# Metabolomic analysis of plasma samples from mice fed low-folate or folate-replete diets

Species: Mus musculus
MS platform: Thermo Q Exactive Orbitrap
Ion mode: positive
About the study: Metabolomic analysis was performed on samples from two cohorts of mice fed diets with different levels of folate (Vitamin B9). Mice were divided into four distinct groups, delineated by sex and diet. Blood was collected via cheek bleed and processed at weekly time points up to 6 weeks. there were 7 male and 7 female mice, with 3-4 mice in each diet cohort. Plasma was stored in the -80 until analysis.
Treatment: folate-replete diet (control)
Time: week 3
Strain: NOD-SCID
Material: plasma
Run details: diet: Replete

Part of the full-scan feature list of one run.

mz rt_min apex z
672.489 1.53 8.4e5 -
731.032 1.53 6.3e5 -
766.536 1.53 5.5e5 -
876.557 1.53 5.2e5 1
603.534 1.53 2.7e5 -
575.504 1.53 2.6e5 -
98.373 1.53 2.6e5 -
480.277 1.53 1.8e5 -
100.509 1.53 1.6e5 -
337.274 1.53 1.4e5 -
701.510 1.55 8.6e5 2
644.470 1.55 7.1e5 -
614.446 1.55 6.7e5 -
585.427 1.55 5.7e5 -
782.085 1.55 4.8e5 -
92.620 1.55 4.6e5 -
654.332 1.55 4.2e5 -
760.052 1.55 4.1e5 -
576.500 1.55 3.7e5 -
556.405 1.55 2.9e5 -
608.962 1.55 2.3e5 -
708.499 1.55 2.2e5 -
89.394 1.55 1.7e5 -
674.286 1.57 8.8e5 1
643.467 1.57 7.7e5 2
790.573 1.57 7.2e5 -
857.581 1.57 6.0e5 -
878.570 1.57 5.2e5 1
658.292 1.57 4.9e5 -
491.374 1.57 4.4e5 -
92.284 1.57 2.7e5 -
92.844 1.59 8.0e5 -
806.490 1.59 7.7e5 -
672.990 1.59 7.3e5 2
818.604 1.59 7.0e5 -
244.191 1.59 6.5e5 -
792.551 1.59 6.5e5 -
778.536 1.59 6.1e5 -
90.064 1.59 5.6e5 -
371.101 1.59 3.8e5 -
173.132 1.59 3.7e5 -
488.325 1.59 3.1e5 -
84.172 1.59 2.9e5 -
86.838 1.59 2.6e5 -
759.109 1.59 2.3e5 -
766.572 1.61 1.0e6 1
684.201 1.61 9.8e5 1
92.508 1.61 9.0e5 -
752.560 1.61 8.4e5 2
828.551 1.61 8.3e5 1
793.591 1.61 7.5e5 -
512.416 1.61 6.8e5 -
600.468 1.61 5.6e5 -
740.522 1.61 5.3e5 -
92.620 1.61 4.7e5 -
610.183 1.61 4.5e5 -
614.948 1.61 4.0e5 -
818.567 1.61 3.9e5 -
84.731 1.61 3.6e5 -
195.641 1.61 3.2e5 -
749.530 1.61 3.2e5 -
805.965 1.61 2.8e5 -
92.283 1.61 2.2e5 -
856.578 1.63 1.0e6 -
89.728 1.63 9.9e5 -
460.294 1.63 8.5e5 -
608.462 1.63 6.6e5 -
86.727 1.63 5.7e5 -
556.441 1.63 5.4e5 -
87.173 1.63 5.2e5 -
765.524 1.63 5.1e5 -
882.584 1.63 4.8e5 -
758.019 1.63 4.7e5 -
747.572 1.63 4.4e5 -
767.541 1.63 2.8e5 -
90.401 1.63 2.6e5 -
336.326 1.65 9.4e5 -
92.844 1.65 8.9e5 -
768.551 1.65 8.8e5 1
754.536 1.65 8.6e5 1
744.589 1.65 7.8e5 -
430.380 1.65 6.4e5 -
90.176 1.65 5.8e5 -
820.618 1.65 5.8e5 -
84.061 1.65 5.7e5 -
223.064 1.65 5.6e5 -
424.363 1.65 5.4e5 -
742.574 1.65 5.3e5 -
189.641 1.65 5.1e5 -
209.154 1.65 5.0e5 -
819.607 1.65 5.0e5 -
634.540 1.65 3.4e5 -
793.557 1.65 2.8e5 -
89.394 1.65 2.5e5 -
201.641 1.65 2.3e5 -
731.538 1.67 8.5e5 -
801.618 1.67 8.5e5 -
824.614 1.67 8.3e5 -
771.571 1.67 6.5e5 -
746.604 1.67 6.3e5 -
